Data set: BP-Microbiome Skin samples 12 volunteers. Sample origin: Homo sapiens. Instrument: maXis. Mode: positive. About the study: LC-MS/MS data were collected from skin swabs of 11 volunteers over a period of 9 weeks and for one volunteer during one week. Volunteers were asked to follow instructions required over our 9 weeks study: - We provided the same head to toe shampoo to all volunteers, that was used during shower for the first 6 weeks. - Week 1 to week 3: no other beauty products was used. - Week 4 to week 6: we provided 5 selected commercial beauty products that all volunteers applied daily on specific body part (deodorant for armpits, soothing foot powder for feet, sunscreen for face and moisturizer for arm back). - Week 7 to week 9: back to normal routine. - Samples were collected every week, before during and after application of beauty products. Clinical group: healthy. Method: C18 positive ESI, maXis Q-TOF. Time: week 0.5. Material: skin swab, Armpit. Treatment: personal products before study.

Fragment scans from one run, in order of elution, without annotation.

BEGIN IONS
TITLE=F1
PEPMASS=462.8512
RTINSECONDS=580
80.9470 62
158.9653 85
160.9648 60
226.9510 100
227.9534 67
292.9893 57
294.9492 58
295.1199 61
342.8072 63
350.8073 54
END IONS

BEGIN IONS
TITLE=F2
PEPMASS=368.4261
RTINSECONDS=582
184.8929 53
184.9158 23
191.9561 29
194.1880 24
215.9351 39
252.8803 29
257.1851 25
300.8546 21
309.1031 25
368.4241 100
END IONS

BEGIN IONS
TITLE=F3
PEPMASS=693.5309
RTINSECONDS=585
133.0968 62
173.1547 57
184.8884 59
190.9003 71
269.7220 56
270.2223 60
298.7405 60
352.7982 80
559.7556 56
691.4412 100
END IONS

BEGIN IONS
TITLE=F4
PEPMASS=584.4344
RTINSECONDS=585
82.9463 52
171.1047 48
184.8912 48
218.9275 56
343.8494 75
346.9196 57
372.3361 48
480.8787 55
582.4584 84
584.4390 100
END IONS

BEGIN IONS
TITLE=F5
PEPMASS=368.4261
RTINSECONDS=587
162.9100 11
168.0423 12
184.8881 41
190.9087 16
252.8805 11
301.2195 15
310.8874 15
332.7779 11
366.4368 12
368.4248 100
END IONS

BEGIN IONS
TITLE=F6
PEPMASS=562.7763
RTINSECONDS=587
147.0155 40
184.8884 40
226.9505 100
282.2749 34
285.8398 60
303.8162 44
313.1348 36
332.8758 38
430.9211 54
525.9478 44
END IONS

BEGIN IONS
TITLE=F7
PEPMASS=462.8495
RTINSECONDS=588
82.8811 47
90.9787 35
108.9939 50
132.9915 38
158.9656 53
171.9979 44
226.9502 100
230.9178 38
242.8526 38
270.3206 40
END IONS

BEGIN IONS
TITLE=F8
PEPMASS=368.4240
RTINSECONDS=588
90.9806 21
163.0853 22
184.9237 29
185.8846 17
240.9696 19
243.9350 17
253.8893 16
264.9545 29
360.7097 20
368.4257 100
END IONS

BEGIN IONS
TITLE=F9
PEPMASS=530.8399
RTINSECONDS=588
90.9787 22
104.0089 23
158.9616 55
184.8858 20
200.9636 23
226.9522 100
232.9129 28
296.8608 20
318.8634 22
397.0850 23
END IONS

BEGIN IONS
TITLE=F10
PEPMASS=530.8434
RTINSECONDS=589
90.9783 41
97.1045 40
158.9627 75
184.8898 55
190.8996 31
214.8785 32
226.9546 100
260.9475 39
336.9214 30
394.8854 30
END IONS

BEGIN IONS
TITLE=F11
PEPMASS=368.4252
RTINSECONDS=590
101.0679 15
141.1222 11
147.0131 12
181.9163 18
184.8853 15
252.8775 18
320.8578 13
366.1359 12
366.4180 13
368.4283 100
END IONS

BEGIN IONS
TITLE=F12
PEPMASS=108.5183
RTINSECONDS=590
100.5111 67
102.0074 100
END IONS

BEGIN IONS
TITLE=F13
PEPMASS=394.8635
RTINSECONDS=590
158.9690 59
199.0265 49
210.0828 56
226.9508 100
226.9863 75
291.1920 53
304.8949 54
314.7764 65
324.1637 61
350.2935 47
END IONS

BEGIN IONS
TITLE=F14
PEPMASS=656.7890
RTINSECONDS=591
173.0579 50
216.9185 54
218.9174 58
293.8744 54
343.9377 60
352.8987 61
420.7761 52
421.8942 53
474.7947 62
587.4558 100
END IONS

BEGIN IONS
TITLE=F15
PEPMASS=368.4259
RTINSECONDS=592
82.9446 19
90.9780 17
98.9172 17
184.8903 17
185.8902 17
190.9080 23
252.8767 31
324.8122 21
351.2509 21
368.4260 100
END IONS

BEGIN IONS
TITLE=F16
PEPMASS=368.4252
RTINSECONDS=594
184.8894 17
210.9083 10
252.8742 14
252.9090 11
253.8774 13
254.8761 11
271.8826 13
324.3258 16
340.7941 16
368.4253 100
END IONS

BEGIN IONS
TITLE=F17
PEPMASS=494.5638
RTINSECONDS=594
90.9811 9
140.0595 8
151.0909 9
158.9653 9
244.8493 8
270.3165 8
327.8870 17
401.7664 9
404.7467 10
494.5667 100
END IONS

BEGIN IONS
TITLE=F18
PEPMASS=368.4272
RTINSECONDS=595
180.0553 13
182.7972 12
184.8908 20
252.8715 13
254.9013 9
320.8621 25
324.2073 11
326.2329 10
351.1133 8
368.4249 100
END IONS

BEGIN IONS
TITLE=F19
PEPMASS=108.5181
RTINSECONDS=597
79.9964 15
88.0017 12
89.9613 13
90.9445 13
96.0066 12
98.0140 100
100.0114 18
104.0108 14
106.0161 16
107.0175 21
END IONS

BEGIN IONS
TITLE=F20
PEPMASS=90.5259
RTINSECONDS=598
79.0181 35
80.9612 8
86.9234 7
87.8656 7
88.0232 100
88.0894 4
89.0023 17
89.0229 3
END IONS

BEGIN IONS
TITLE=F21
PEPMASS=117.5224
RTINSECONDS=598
90.9464 32
98.9585 27
98.9882 44
100.0273 23
103.0157 44
107.0186 41
114.9569 100
END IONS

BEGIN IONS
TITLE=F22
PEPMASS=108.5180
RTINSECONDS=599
86.0103 13
87.0042 33
87.0180 19
90.9489 22
92.9479 15
94.9731 18
97.0251 14
98.0155 100
100.0352 14
106.0123 16
END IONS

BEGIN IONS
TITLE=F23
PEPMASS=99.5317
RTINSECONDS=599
79.0174 22
79.0533 13
84.9461 9
87.0043 8
88.0033 11
88.0235 100
91.0317 10
97.0100 26
97.0283 53
98.0076 17
END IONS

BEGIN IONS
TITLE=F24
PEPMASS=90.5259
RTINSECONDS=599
79.0183 25
80.0178 10
87.0087 10
88.0237 100
END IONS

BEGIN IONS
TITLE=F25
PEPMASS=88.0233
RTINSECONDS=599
79.0209 93
80.0000 100
86.0250 39
88.0234 81
END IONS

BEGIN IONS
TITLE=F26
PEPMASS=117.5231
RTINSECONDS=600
90.9445 29
96.0085 59
98.9585 100
99.9485 94
100.0213 50
105.0148 21
110.0631 10
112.9769 46
113.9616 47
END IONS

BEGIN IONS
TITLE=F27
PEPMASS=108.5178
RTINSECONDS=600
86.0065 25
87.0041 100
90.9461 40
95.0104 8
96.0103 76
97.0084 12
98.0145 31
99.0138 13
104.0169 8
105.0119 12
END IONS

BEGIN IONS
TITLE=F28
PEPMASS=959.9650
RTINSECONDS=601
178.9521 31
684.6307 14
692.9680 17
729.6113 14
803.1873 21
883.4199 18
900.4591 17
903.4802 14
957.9923 17
959.9641 100
END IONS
